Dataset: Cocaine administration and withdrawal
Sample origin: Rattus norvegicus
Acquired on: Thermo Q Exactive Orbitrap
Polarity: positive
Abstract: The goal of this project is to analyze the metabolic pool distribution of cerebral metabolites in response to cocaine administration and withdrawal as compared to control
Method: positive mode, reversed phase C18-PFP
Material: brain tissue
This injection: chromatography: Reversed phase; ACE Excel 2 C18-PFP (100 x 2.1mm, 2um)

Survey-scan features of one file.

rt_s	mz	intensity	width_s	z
155	709.2	4.4e4	2	1
155	556.1	4.0e4	1	-
155	424.1	3.8e4	3	-
155	480.8	3.3e4	3	-
155	947.2	3.2e4	5	-
155	659.2	3.2e4	4	-
155	826.5	2.8e4	2	-
156	195.3	8.3e4	3	-
156	710.9	6.3e4	2	-
156	415.0	6.3e4	4	-
156	908.6	6.0e4	4	-
156	333.1	5.7e4	3	-
156	599.3	4.9e4	3	-
156	158.2	4.6e4	2	-
156	796.4	3.4e4	4	-
156	92.5	3.1e4	8	-
156	555.2	2.9e4	3	-
156	195.1	8.8e4	7	-
156	607.3	7.2e4	2	-
156	566.5	4.9e4	5	-
156	205.1	4.3e4	7	-
156	763.4	3.1e4	5	-
156	909.2	2.7e4	4	-
157	414.0	1.2e5	2	-
157	311.2	7.5e4	2	-
157	610.7	5.1e4	3	-
157	312.3	4.6e4	2	-
157	486.4	3.3e4	2	-
157	831.0	3.2e4	3	-
157	711.9	5.5e4	6	1
157	611.2	4.0e4	5	-
157	816.7	3.1e4	3	-
157	533.8	6.6e4	2	-
157	534.6	4.6e4	3	-
158	356.4	1.1e5	2	-
158	295.2	9.2e4	2	1
158	520.2	6.6e4	3	-
158	327.3	5.1e4	2	-
158	349.2	4.9e4	2	1
158	720.4	4.9e4	4	-
